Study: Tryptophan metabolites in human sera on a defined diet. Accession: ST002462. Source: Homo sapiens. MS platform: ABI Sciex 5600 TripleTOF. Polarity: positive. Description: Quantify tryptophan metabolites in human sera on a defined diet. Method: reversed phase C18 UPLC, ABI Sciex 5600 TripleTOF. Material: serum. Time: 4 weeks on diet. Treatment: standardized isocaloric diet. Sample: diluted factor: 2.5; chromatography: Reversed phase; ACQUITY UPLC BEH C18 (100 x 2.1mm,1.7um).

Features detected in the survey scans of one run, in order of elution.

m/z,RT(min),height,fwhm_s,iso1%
411.817,13.46,4.6e2,53,-
495.889,13.46,4.4e2,12,-
399.814,13.46,3.6e2,14,67
419.353,13.46,3.2e2,9,-
441.351,13.46,3.2e2,21,-
255.258,13.46,2.1e2,21,-
487.876,13.46,1.7e2,14,-
457.344,13.46,1.6e2,21,-
147.130,13.46,1.6e2,44,-
469.418,13.46,1.6e2,18,-
145.135,13.46,1.5e2,23,-
217.216,13.46,1.4e2,28,-
391.375,13.46,1.3e2,32,-
407.825,13.49,5.3e2,9,49
383.350,13.49,4.1e2,16,-
159.153,13.49,3.9e2,7,-
367.250,13.49,2.8e2,18,-
371.206,13.49,2.4e2,25,-
418.850,13.49,1.8e2,9,-
405.338,13.49,1.7e2,14,-
415.323,13.53,6.8e2,18,-
251.190,13.53,3.7e2,9,-
252.257,13.53,3.4e2,14,-
367.340,13.53,3.2e2,23,-
211.132,13.53,2.4e2,14,-
376.333,13.53,2.3e2,16,-
339.203,13.53,1.8e2,30,-
409.296,13.53,1.5e2,25,-
407.390,13.53,1.0e2,76,-
149.145,13.57,6.2e2,9,-
67.033,13.57,6.0e2,21,-
279.409,13.57,5.3e2,16,-
165.179,13.57,4.2e2,18,-
184.187,13.57,3.8e2,18,-
55.044,13.57,3.1e2,71,-
52.021,13.57,3.1e2,71,-
170.169,13.57,2.9e2,23,-
210.206,13.57,2.8e2,23,-
156.152,13.57,2.7e2,32,-
142.135,13.57,2.6e2,25,-
168.156,13.57,2.2e2,18,-
128.117,13.57,1.9e2,28,-
196.188,13.57,1.8e2,41,-
170.134,13.57,1.5e2,18,-
262.280,13.57,1.4e2,25,-
104.115,13.57,1.4e2,28,-
153.141,13.57,9.2e1,34,-
324.324,13.61,5.4e2,16,27
489.411,13.61,4.3e2,11,-
351.254,13.61,4.1e2,16,-
283.296,13.61,3.6e2,18,-
378.303,13.61,3.4e2,23,-
279.412,13.61,2.9e2,23,-
212.221,13.61,2.7e2,14,-
224.223,13.61,2.6e2,25,-
409.801,13.61,2.5e2,48,-
189.180,13.61,1.8e2,21,-
151.162,13.61,1.6e2,21,-
225.207,13.61,1.4e2,34,-
151.125,13.61,1.1e2,30,-
211.191,13.65,5.3e2,9,-
497.365,13.65,4.5e2,14,-
223.191,13.65,4.0e2,11,-
193.177,13.65,3.9e2,14,-
380.319,13.65,3.7e2,14,-
175.165,13.65,3.3e2,21,-
207.195,13.65,2.9e2,14,-
261.174,13.65,2.7e2,30,-
492.404,13.65,2.1e2,11,-
365.234,13.65,2.0e2,37,-
368.226,13.65,1.3e2,25,-
384.869,13.65,1.3e2,30,-
361.313,13.69,4.9e2,18,-
469.889,13.69,3.1e2,9,-
179.160,13.69,2.8e2,32,-
447.435,13.69,2.0e2,51,-
283.303,13.69,1.8e2,18,-
182.171,13.69,1.7e2,39,-
189.167,13.69,1.5e2,37,-
219.232,13.69,1.1e2,21,-
342.338,13.72,6.6e2,18,-
256.254,13.72,4.4e2,16,-
415.365,13.72,3.1e2,12,-
447.872,13.72,2.9e2,12,83
244.216,13.72,2.6e2,11,-
161.147,13.72,2.0e2,34,-
437.313,13.72,1.7e2,16,-
456.385,13.72,1.6e2,9,-
137.144,13.72,1.3e2,21,-
198.204,13.76,4.1e2,21,-
429.336,13.76,4.0e2,23,-
343.369,13.76,3.7e2,14,-
417.339,13.76,3.5e2,9,54
334.251,13.76,2.9e2,21,-
414.833,13.76,2.9e2,16,-
428.837,13.76,2.7e2,16,-
425.858,13.76,2.1e2,14,-
165.142,13.76,1.9e2,16,-
369.300,13.76,1.3e2,18,-
291.679,13.80,5.1e2,11,-
441.346,13.80,1.9e2,18,-
237.208,13.80,1.9e2,39,-
407.324,13.80,1.8e2,23,-
172.149,13.88,6.4e2,16,18
467.408,13.88,3.9e2,7,-
295.295,13.88,3.8e2,9,-
155.121,13.88,3.8e2,16,-
411.375,13.88,3.0e2,16,-
324.250,13.88,2.9e2,16,-
359.364,13.88,2.4e2,21,-
449.419,13.88,2.3e2,37,-
352.263,13.88,2.1e2,18,-
194.134,13.88,1.7e2,14,-
381.325,13.88,1.5e2,21,-
345.315,13.88,1.2e2,11,-
325.250,13.88,1.2e2,18,-
377.266,13.88,8.7e1,18,-
412.823,13.92,5.1e2,16,-
411.818,13.92,4.8e2,16,-
456.665,13.92,3.9e2,11,-
471.679,13.92,3.3e2,7,-
341.349,13.92,3.2e2,25,-
364.325,13.92,3.0e2,16,-
384.303,13.92,3.0e2,9,-
469.693,13.92,3.0e2,11,-
424.827,13.92,2.5e2,16,-
299.303,13.92,2.0e2,14,-
349.324,13.92,1.6e2,16,-
265.206,13.92,1.6e2,34,-
136.074,13.92,8.3e1,11,-
267.260,13.92,8.1e1,25,-
293.241,13.95,5.0e2,7,-
335.257,13.95,4.4e2,16,-
498.912,13.95,4.1e2,14,-
379.253,13.95,4.1e2,9,41
357.265,13.95,3.5e2,14,-
449.345,13.95,2.2e2,16,-
300.320,13.95,1.8e2,21,-
386.350,13.95,1.4e2,16,-
385.338,13.99,6.3e2,11,-
353.217,13.99,4.0e2,9,-
95.093,13.99,3.4e2,16,-
476.897,13.99,3.0e2,18,-
441.991,13.99,2.1e2,9,-
251.263,13.99,1.9e2,18,-
306.312,13.99,1.6e2,21,-
69.998,13.99,8.8e1,14,-
446.368,14.03,4.6e2,9,68
477.396,14.03,3.6e2,9,-
415.198,14.03,3.3e2,9,-
474.359,14.03,3.3e2,16,-
453.352,14.03,2.9e2,9,-
281.278,14.03,2.9e2,14,-
485.396,14.03,2.8e2,30,-
327.289,14.03,2.7e2,9,-
463.395,14.03,2.6e2,12,-
405.329,14.03,2.2e2,18,-
423.319,14.03,1.7e2,12,-
409.325,14.03,1.6e2,18,-
368.225,14.03,1.4e2,12,-
340.324,14.03,1.0e2,12,-
446.837,14.07,6.6e2,11,-
443.858,14.07,6.0e2,9,-
435.344,14.07,5.8e2,12,38
454.881,14.07,3.3e2,9,-
419.362,14.07,3.2e2,21,-
257.201,14.07,3.0e2,9,-
253.243,14.07,2.7e2,18,-
249.210,14.07,2.6e2,12,-
393.338,14.07,2.5e2,16,-
217.202,14.07,1.6e2,21,-
236.224,14.11,3.4e2,9,-
270.236,14.11,3.3e2,16,-
490.693,14.11,3.3e2,16,-
247.216,14.11,3.0e2,14,-
483.374,14.11,2.6e2,23,-
430.426,14.11,1.8e2,39,-
389.310,14.11,1.8e2,18,-
371.145,14.11,1.6e2,28,-
319.230,14.11,1.3e2,25,-
377.307,14.11,1.1e2,25,-
233.249,14.11,1.0e2,41,-
270.306,14.11,1.0e2,14,-
436.333,14.15,3.0e2,16,-
313.310,14.15,1.1e2,14,-
313.269,14.22,5.9e2,16,-
334.287,14.22,5.3e2,23,29
276.261,14.22,5.1e2,18,-
421.842,14.22,3.3e2,9,46
269.237,14.22,3.0e2,14,-
476.015,14.22,2.9e2,16,-
163.091,14.22,2.6e2,16,-
254.239,14.22,1.9e2,18,-
489.041,14.22,1.6e2,18,-
300.177,14.22,1.0e2,32,-
383.365,14.22,8.2e1,16,-
153.141,14.22,7.7e1,18,-
447.397,14.26,4.0e2,37,-
461.341,14.26,4.0e2,9,-
312.287,14.26,3.3e2,14,-
